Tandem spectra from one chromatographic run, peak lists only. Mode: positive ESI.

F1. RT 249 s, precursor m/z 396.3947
59.0629 | 42.1
88.1137 | 5.4
118.0884 | 4.2
118.1213 | 1.8
121.1009 | 4.3
149.0213 | 1.2
190.9116 | 1.3
295.1936 | 17.8
364.2993 | 7.4
379.3270 | 3.8
379.3710 | 6.6
396.3981 | 100.0

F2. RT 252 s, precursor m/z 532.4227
125.0985 | 2.1
135.0840 | 4.3
171.1019 | 3.6
227.1267 | 13.9
259.1404 | 4.4
259.1590 | 6.7
259.1659 | 3.0
313.2729 | 29.9
497.3860 | 100.0
497.4181 | 5.1
515.4019 | 17.8
515.4186 | 6.3
532.4238 | 53.1

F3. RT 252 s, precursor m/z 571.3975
59.0644 | 2.8
301.1415 | 2.4
383.3242 | 4.4
413.2567 | 4.6
413.2708 | 10.3
460.0309 | 1.2
489.4554 | 1.9
490.4685 | 3.1
518.4748 | 3.2
554.4794 | 8.2
554.5047 | 1.1
571.3997 | 100.0

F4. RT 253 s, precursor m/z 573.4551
59.0605 | 5.7
161.1293 | 3.0
413.2687 | 3.2
462.0447 | 5.1
538.4382 | 7.3
556.4720 | 9.3
556.4904 | 12.4
573.4501 | 100.0

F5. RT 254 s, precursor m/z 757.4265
59.0610 | 1.1
367.1965 | 0.7
367.2425 | 5.4
598.4887 | 1.7
697.3585 | 8.3
739.4974 | 3.8
739.5301 | 5.7
757.4279 | 100.0

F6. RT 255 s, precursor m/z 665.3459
119.0855 | 9.4
133.0628 | 15.6
133.0719 | 4.0
235.1541 | 6.8
237.1664 | 22.2
251.1447 | 6.0
279.1317 | 5.0
307.1295 | 6.1
369.2297 | 3.8
411.1794 | 9.7
411.1912 | 5.0
429.1863 | 4.4
441.1844 | 4.2
545.2546 | 7.7
603.4424 | 19.5
605.4224 | 6.1
605.4544 | 3.7
665.3523 | 100.0

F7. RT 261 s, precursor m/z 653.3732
59.0653 | 77.9
88.1140 | 15.9
301.1383 | 87.9
447.1731 | 100.0
597.2818 | 99.0

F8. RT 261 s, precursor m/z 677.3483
59.0636 | 28.7
101.1040 | 5.9
184.0713 | 40.0
383.1617 | 5.8
617.1725 | 90.3
617.1989 | 85.4
617.4302 | 100.0
619.3846 | 22.0
641.4599 | 14.9

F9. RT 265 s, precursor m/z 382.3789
59.0634 | 39.7
88.1141 | 0.9
102.0918 | 1.0
102.1266 | 9.2
102.1360 | 1.7
103.1254 | 6.8
214.0587 | 4.4
301.1344 | 5.3
347.2252 | 3.8
365.3087 | 5.8
365.3200 | 21.2
382.3795 | 100.0

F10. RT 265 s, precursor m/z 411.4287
74.0986 | 2.6
88.1123 | 100.0
109.1035 | 7.9
149.0190 | 16.6
151.0279 | 24.5
324.3169 | 8.2
324.3339 | 8.2
367.2062 | 5.8
379.3529 | 2.9
394.3008 | 18.0
411.4333 | 73.7

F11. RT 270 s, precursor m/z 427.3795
105.0243 | 19.3
164.9870 | 29.1
179.0038 | 9.2
409.3565 | 7.9
410.3980 | 4.0
427.3850 | 100.0

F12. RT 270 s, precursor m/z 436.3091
127.1466 | 8.8
149.0226 | 45.2
167.0319 | 6.0
261.0427 | 6.7
278.1909 | 3.5
279.1481 | 3.5
279.1552 | 5.8
293.1730 | 11.1
374.2825 | 13.4
376.2859 | 61.3
377.1203 | 10.1
377.1465 | 6.7
391.2834 | 55.6
391.3035 | 13.2
418.3360 | 8.5
419.3135 | 40.6
419.3588 | 4.3
436.3123 | 100.0

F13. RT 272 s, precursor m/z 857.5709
59.0649 | 1.2
184.0711 | 5.0
413.2664 | 7.4
467.2265 | 6.0
467.2484 | 8.7
527.1882 | 1.8
579.3287 | 1.9
741.5866 | 0.7
797.4687 | 2.5
797.5065 | 3.7
839.5640 | 3.3
854.7405 | 2.3
857.5710 | 100.0

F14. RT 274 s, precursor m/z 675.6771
86.0969 | 1.3
173.0580 | 1.8
184.0734 | 40.0
185.0746 | 14.9
186.0752 | 8.9
285.1626 | 8.5
303.3134 | 7.0
321.3017 | 3.3
321.3165 | 7.4
337.2708 | 1.9
338.3422 | 100.0
396.2793 | 2.0
397.2717 | 2.3
397.2892 | 5.3
615.4448 | 12.2
657.5203 | 1.8
657.5457 | 7.3
675.6796 | 57.1

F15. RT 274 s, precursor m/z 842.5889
184.0720 | 8.4
413.2486 | 0.6
413.2624 | 2.4
413.2812 | 0.6
414.2687 | 3.7
451.3749 | 3.1
452.3715 | 2.6
452.3893 | 1.1
672.4573 | 0.9
806.5678 | 1.9
806.6050 | 0.9
824.5744 | 18.4
839.9150 | 0.6
842.5878 | 100.0

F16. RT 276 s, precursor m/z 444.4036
67.0549 | 1.0
99.1186 | 1.6
109.1016 | 0.8
111.0440 | 6.5
116.1018 | 1.3
129.0515 | 5.6
139.1099 | 0.9
156.1322 | 1.5
174.1479 | 11.9
185.1214 | 1.6
267.2657 | 6.4
311.3018 | 3.6
409.3184 | 4.9
409.3630 | 19.3
409.3882 | 2.7
427.2991 | 1.4
427.3789 | 40.8
444.4057 | 100.0

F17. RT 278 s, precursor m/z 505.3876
137.0608 | 2.5
151.0727 | 7.0
193.1217 | 1.0
259.1999 | 3.4
263.1964 | 3.5
347.2769 | 1.3
399.3536 | 1.4
417.3581 | 8.4
417.3929 | 4.4
445.3579 | 13.5
445.3854 | 6.0
505.3916 | 100.0

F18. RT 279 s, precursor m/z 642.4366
111.0426 | 2.0
119.0863 | 15.6
129.0570 | 4.6
239.2343 | 2.8
357.2579 | 2.0
385.2903 | 10.6
457.1334 | 2.5
467.3677 | 2.3
487.3351 | 3.9
505.3430 | 8.9
509.1721 | 3.2
621.3105 | 2.3
624.3270 | 2.6
625.3184 | 33.1
625.4086 | 100.0
625.4837 | 1.8
640.3872 | 2.4
642.4390 | 61.3

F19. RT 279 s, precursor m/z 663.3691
125.0024 | 2.7
184.0712 | 45.7
185.0755 | 11.5
186.0635 | 4.9
607.4037 | 5.9
621.3060 | 6.0
622.3161 | 12.0
663.3693 | 100.0

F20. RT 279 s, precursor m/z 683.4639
59.0629 | 3.5
335.1777 | 2.8
454.1206 | 3.2
455.1378 | 5.4
500.4327 | 6.5
500.4524 | 6.4
509.1974 | 5.5
510.1884 | 13.9
511.1861 | 9.8
511.2118 | 2.7
565.2507 | 4.5
566.2571 | 11.9
567.2535 | 25.5
622.3163 | 16.8
623.3169 | 100.0
624.4288 | 6.8
624.4508 | 3.8
643.2881 | 7.1

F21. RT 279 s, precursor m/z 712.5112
88.1128 | 17.2
89.1173 | 10.3
184.0686 | 1.4
621.2933 | 28.5
644.2981 | 13.2
694.3660 | 12.3
694.3981 | 2.7
712.5035 | 100.0

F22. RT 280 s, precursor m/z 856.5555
184.0708 | 16.3
219.1828 | 2.1
780.5204 | 6.0
780.5759 | 13.5
798.5398 | 11.8
838.5804 | 12.4
839.5123 | 6.2
856.5452 | 100.0

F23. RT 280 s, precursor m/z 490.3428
249.0597 | 7.6
249.0764 | 3.0
305.1250 | 16.6
361.1888 | 44.9
417.2488 | 29.0
417.2704 | 13.7
473.2776 | 6.3
473.3149 | 100.0

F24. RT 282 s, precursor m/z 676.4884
184.0737 | 15.7
616.1537 | 7.5
616.1810 | 11.1
659.3292 | 3.4
676.4947 | 100.0

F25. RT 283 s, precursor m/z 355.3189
97.0648 | 1.1
100.0775 | 1.1
303.3112 | 9.0
321.3072 | 19.5
337.2957 | 15.7
337.3228 | 16.8
338.3415 | 100.0
355.3136 | 4.3

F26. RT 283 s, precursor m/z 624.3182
224.0513 | 1.2
271.2038 | 1.2
273.2151 | 1.3
280.1164 | 1.0
281.1176 | 1.2
336.1789 | 2.2
337.1779 | 1.5
454.1282 | 1.4
455.1445 | 2.3
456.1255 | 2.6
510.1805 | 1.6
510.2037 | 1.4
511.1911 | 9.4
512.1930 | 13.3
566.2448 | 1.3
567.2471 | 4.2
568.2571 | 11.9
624.3187 | 100.0

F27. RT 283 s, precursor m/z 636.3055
219.1758 | 4.3
621.2708 | 32.5
621.3146 | 100.0
621.3467 | 7.2
636.3072 | 7.3

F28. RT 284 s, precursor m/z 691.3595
71.0633 | 15.1
184.0700 | 3.9
691.3634 | 100.0

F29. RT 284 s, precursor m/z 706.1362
86.0694 | 67.0
86.0753 | 24.4
645.3216 | 100.0

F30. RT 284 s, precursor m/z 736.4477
115.0888 | 1.0
116.0278 | 1.5
116.1434 | 40.7
184.0718 | 1.6
621.2822 | 2.9
621.3224 | 4.6
622.3076 | 0.6
622.3323 | 0.6
623.2930 | 5.6
623.3157 | 3.5
623.3473 | 2.6
676.4072 | 1.8
718.5438 | 1.2
736.4444 | 100.0

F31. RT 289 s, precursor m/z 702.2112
184.0743 | 8.1
207.0274 | 3.3
223.0645 | 8.9
266.9989 | 7.6
281.0511 | 8.8
297.0797 | 7.6
315.0867 | 2.4
341.0193 | 17.7
355.0693 | 37.9
371.1020 | 39.4
429.0874 | 28.7
445.1218 | 29.6
463.1267 | 3.1
643.2888 | 10.3
643.3167 | 2.4
644.2949 | 14.9
667.1840 | 7.7
702.2152 | 100.0

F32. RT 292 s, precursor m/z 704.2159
283.0430 | 5.3
341.0207 | 8.4
343.0198 | 6.1
355.0749 | 12.3
357.0656 | 19.1
371.1049 | 14.9
372.0984 | 7.1
373.0992 | 17.5
430.0946 | 9.9
431.0835 | 13.1
445.1188 | 6.0
447.1236 | 20.3
643.2902 | 9.1
644.2750 | 11.6
644.3007 | 38.7
669.1659 | 13.5
687.1744 | 6.9
704.2159 | 100.0

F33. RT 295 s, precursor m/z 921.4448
301.1404 | 24.4
643.2894 | 100.0
921.4415 | 71.9

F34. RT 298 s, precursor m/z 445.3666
137.0582 | 6.1
139.0816 | 3.0
165.0970 | 2.2
177.0909 | 6.9
193.1232 | 1.6
203.1373 | 1.6
219.1373 | 4.3
301.1380 | 3.0
333.2441 | 2.1
385.3584 | 10.1
403.3659 | 16.1
417.3573 | 6.9
417.3733 | 13.7
427.3370 | 3.6
427.3560 | 2.4
427.3771 | 2.3
428.3646 | 17.8
445.3698 | 100.0

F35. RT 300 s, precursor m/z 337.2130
59.0620 | 100.0
59.0847 | 1.4
279.1019 | 2.0
337.2177 | 57.0

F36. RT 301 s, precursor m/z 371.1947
59.0632 | 69.5
71.0871 | 4.1
101.0607 | 16.2
111.0443 | 45.9
129.0567 | 100.0
147.0702 | 35.3
228.2086 | 29.3
241.1841 | 7.5
336.3266 | 17.8
354.3734 | 18.2

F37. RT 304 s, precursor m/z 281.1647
65.0379 | 2.5
93.0355 | 3.4
94.0370 | 1.5
122.0340 | 9.2
123.0327 | 2.6
149.0230 | 70.6
150.0264 | 90.2
151.0285 | 100.0
159.0015 | 2.0
205.0868 | 4.5
206.0867 | 8.5
207.0921 | 21.5
281.1655 | 29.6

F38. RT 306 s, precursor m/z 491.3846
59.0624 | 25.9
100.1095 | 1.5
362.1810 | 8.5
491.3885 | 100.0

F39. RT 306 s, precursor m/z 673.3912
656.4061 | 100.0

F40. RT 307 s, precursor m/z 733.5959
184.0728 | 18.8
657.5298 | 1.1
675.5449 | 100.0
733.5928 | 20.3

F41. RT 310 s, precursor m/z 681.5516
59.0632 | 5.1
184.0718 | 3.4
185.0788 | 2.6
271.2005 | 5.9
335.1830 | 3.8
453.1259 | 5.0
468.4835 | 3.5
498.4830 | 18.2
509.1777 | 14.0
565.2219 | 2.8
565.2429 | 17.1
565.2791 | 2.9
621.3119 | 100.0
622.4807 | 33.1
639.3305 | 5.4
663.5498 | 2.4
664.4523 | 13.6
664.4911 | 2.7

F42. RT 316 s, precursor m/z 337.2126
59.0628 | 100.0
201.0479 | 2.4
279.0790 | 1.4
279.0889 | 4.2
337.2123 | 79.1

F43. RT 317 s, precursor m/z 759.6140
184.0721 | 17.0
701.5565 | 100.0
759.6087 | 18.3

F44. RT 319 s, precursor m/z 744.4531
59.0634 | 1.9
163.1141 | 8.4
184.0750 | 20.3
185.0824 | 4.5
219.1745 | 100.0
411.2796 | 1.7
632.3141 | 13.2
632.3434 | 27.7
684.6079 | 6.5
688.3984 | 63.2
688.4348 | 4.3
707.5746 | 6.6

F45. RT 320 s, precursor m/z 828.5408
184.0728 | 30.0
683.4364 | 3.4
683.4631 | 1.5
769.4868 | 1.9
808.0179 | 1.4
810.5977 | 100.0
825.9376 | 2.0

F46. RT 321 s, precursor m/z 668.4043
159.0795 | 7.9
175.0167 | 1.0
215.1352 | 3.4
231.0774 | 5.4
253.1253 | 8.0
271.2069 | 1.1
287.1429 | 1.5
308.2093 | 1.5
309.1880 | 1.9
539.2562 | 8.5
595.3210 | 78.4
595.3655 | 2.6
623.3187 | 1.6
623.3539 | 2.7
651.3819 | 100.0
668.3998 | 27.7

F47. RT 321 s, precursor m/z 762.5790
141.0930 | 1.1
184.0733 | 15.6
219.1770 | 4.3
220.1808 | 4.0
665.4891 | 2.4
701.4589 | 1.2
702.5452 | 1.9
704.5150 | 100.0
744.4744 | 1.3
744.5245 | 1.3

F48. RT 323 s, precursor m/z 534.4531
88.0707 | 2.1
88.1136 | 23.1
106.0882 | 4.6
106.0927 | 13.8
165.0872 | 17.2
397.0327 | 26.7
419.2260 | 20.6
517.2231 | 20.3
534.4486 | 100.0

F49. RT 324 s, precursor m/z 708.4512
88.1114 | 13.9
184.0779 | 3.6
184.0895 | 0.7
488.4753 | 2.3
621.3406 | 16.6
649.4757 | 1.4
649.5027 | 2.7
708.4457 | 100.0

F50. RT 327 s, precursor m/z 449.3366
59.0626 | 33.1
149.0292 | 1.3
150.0285 | 1.3
431.3730 | 11.7
449.3387 | 100.0

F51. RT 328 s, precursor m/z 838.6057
184.0725 | 10.6
649.4973 | 1.3
780.5482 | 100.0
820.6050 | 3.0
838.6039 | 24.3

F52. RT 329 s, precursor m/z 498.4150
57.0779 | 1.8
109.0984 | 1.2
137.0986 | 3.3
147.0844 | 1.1
149.0931 | 1.4
165.0894 | 56.6
193.0845 | 23.0
211.0955 | 28.4
372.9610 | 9.4
461.9047 | 1.9
463.3756 | 100.0
463.4332 | 9.1
481.3874 | 5.5
481.4110 | 1.3
481.4288 | 1.3
498.4103 | 54.0

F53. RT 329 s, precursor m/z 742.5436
124.9964 | 0.6
149.0220 | 1.5
184.0724 | 14.0
205.0861 | 5.1
279.1605 | 12.0
296.1904 | 1.7
429.3717 | 17.2
447.3337 | 1.2
447.3531 | 0.7
447.3768 | 1.3
464.4052 | 3.5
559.4888 | 1.8
683.4898 | 1.7
712.5443 | 1.2
742.5403 | 100.0

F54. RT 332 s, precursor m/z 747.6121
86.0962 | 3.0
184.0725 | 100.0
301.1398 | 50.1
469.3343 | 30.0
469.3575 | 21.2
491.3522 | 3.4
575.5159 | 11.7
689.5505 | 73.5
729.5795 | 4.1
729.5934 | 6.6
730.5457 | 2.5
741.5600 | 9.4
742.5567 | 10.8
745.2134 | 3.3

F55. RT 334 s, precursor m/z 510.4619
59.0624 | 14.4
452.4211 | 0.9
461.3858 | 1.9
469.3232 | 19.8
469.3753 | 4.7
475.4297 | 3.8
475.4608 | 1.6
493.3962 | 1.0
493.4181 | 3.2
493.4402 | 2.9
493.4578 | 2.9
510.4579 | 100.0

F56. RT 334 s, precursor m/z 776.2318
184.0732 | 2.6
223.0559 | 3.0
267.0042 | 2.7
281.0511 | 6.8
341.0203 | 9.7
355.0702 | 25.1
371.0997 | 31.4
389.1112 | 6.3
429.0900 | 13.0
445.1253 | 14.5
503.1108 | 9.8
519.1453 | 3.1
593.4528 | 14.0
717.4425 | 9.5
741.1726 | 8.4
741.1981 | 6.5
741.2202 | 2.7
776.2316 | 100.0

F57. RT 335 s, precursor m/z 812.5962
184.0716 | 13.3
502.3348 | 1.2
569.4523 | 2.4
626.5252 | 3.1
627.5326 | 1.6
752.5165 | 7.5
752.5424 | 4.4
754.5356 | 100.0
794.5826 | 5.5
794.6121 | 11.4
812.5943 | 60.3

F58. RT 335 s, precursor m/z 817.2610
59.0597 | 1.0
59.0647 | 3.5
184.0753 | 3.0
219.1741 | 8.8
730.5131 | 1.2
730.5459 | 24.6
730.5696 | 10.5
732.5796 | 4.8
752.5191 | 1.2
800.5184 | 16.5
800.5452 | 2.5
817.2524 | 100.0

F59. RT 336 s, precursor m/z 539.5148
59.0643 | 100.0
88.1151 | 44.8
282.0563 | 13.4
522.4314 | 81.9

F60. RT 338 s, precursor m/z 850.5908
184.0686 | 4.7
184.0810 | 2.4
667.4817 | 0.6
667.5236 | 7.8
790.5007 | 1.9
790.5443 | 1.9
791.5096 | 5.0
791.5405 | 1.9
792.5682 | 13.3
792.6152 | 1.3
832.5828 | 36.3
832.6417 | 2.3
850.5953 | 100.0

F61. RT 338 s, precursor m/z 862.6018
184.0719 | 10.7
516.2914 | 1.4
520.5157 | 1.8
538.5193 | 2.5
585.5206 | 5.0
602.5124 | 2.3
619.4955 | 1.6
743.4724 | 3.0
802.5333 | 7.4
804.5502 | 100.0
804.6282 | 1.2
818.5300 | 2.7
844.6057 | 3.4
844.6259 | 1.4
844.6380 | 1.4
845.5300 | 2.2
845.5720 | 2.3
862.6105 | 53.5

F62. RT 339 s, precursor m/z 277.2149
57.0780 | 11.8
179.0970 | 3.9
179.1121 | 11.7
235.1670 | 100.0

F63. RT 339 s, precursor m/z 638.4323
88.1123 | 12.9
223.0457 | 1.1
241.0641 | 1.1
271.2028 | 1.2
279.1168 | 1.4
321.0365 | 1.7
335.1700 | 1.7
433.1606 | 2.0
453.1199 | 8.7
509.1673 | 4.0
509.1902 | 18.0
565.2515 | 13.9
621.3102 | 100.0
621.3775 | 2.4
633.0709 | 1.8
638.4332 | 67.3

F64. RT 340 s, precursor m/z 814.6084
184.0723 | 10.9
756.5528 | 100.0
814.6009 | 32.3

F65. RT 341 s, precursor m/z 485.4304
59.0625 | 40.5
450.4257 | 18.0
467.3611 | 4.6
485.4261 | 100.0

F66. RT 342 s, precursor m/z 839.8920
184.0726 | 11.9
185.0780 | 1.7
756.5723 | 2.5
780.5551 | 10.2
781.5558 | 100.0
782.5674 | 1.2
821.5985 | 1.7

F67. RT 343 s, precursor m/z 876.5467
146.9844 | 2.4
184.0722 | 2.7
599.5158 | 6.2
693.4857 | 8.6
756.5607 | 10.4
778.5219 | 26.8
778.5712 | 2.8
794.4875 | 2.8
817.4651 | 29.5
817.5233 | 5.8
858.6272 | 4.4
876.5339 | 100.0

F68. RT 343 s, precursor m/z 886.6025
103.0875 | 9.6
184.0756 | 3.4
621.4484 | 4.7
801.5687 | 7.1
804.5645 | 3.6
828.5857 | 7.2
842.5393 | 12.8
886.6055 | 100.0

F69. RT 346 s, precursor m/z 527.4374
59.0626 | 13.9
229.1781 | 4.9
230.1844 | 1.5
338.2676 | 2.5
478.4394 | 3.0
492.4189 | 14.0
510.4593 | 2.3
527.4395 | 100.0

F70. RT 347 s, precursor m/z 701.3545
184.0726 | 100.0

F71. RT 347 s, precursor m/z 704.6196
86.0974 | 2.4
124.9996 | 6.2
166.0620 | 1.1
184.0728 | 100.0
185.0755 | 43.7
627.4924 | 1.2
686.5663 | 13.8
702.3279 | 7.0

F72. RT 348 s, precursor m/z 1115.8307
666.4855 | 11.0
667.4833 | 3.8
703.5681 | 2.6
725.5425 | 33.3
725.5709 | 36.7
726.5319 | 12.4
726.5594 | 28.7
802.5264 | 7.0
1115.8293 | 100.0

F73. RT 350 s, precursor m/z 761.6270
184.0728 | 20.4
685.5646 | 1.4
703.5745 | 100.0
761.6280 | 17.7

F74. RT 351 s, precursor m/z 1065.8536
184.0734 | 10.3
542.4970 | 1.9
666.4783 | 9.7
666.5026 | 2.9
703.5731 | 100.0
703.6624 | 1.4
704.5462 | 1.4
704.5799 | 1.8
725.5547 | 63.6
726.5499 | 2.9
1065.8418 | 43.2

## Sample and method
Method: positive mode QTOF
Run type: pooled QC
Study: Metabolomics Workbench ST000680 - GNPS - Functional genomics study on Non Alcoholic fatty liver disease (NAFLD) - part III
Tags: Metabolomics Workbench, ST000680, MS analysis
Repository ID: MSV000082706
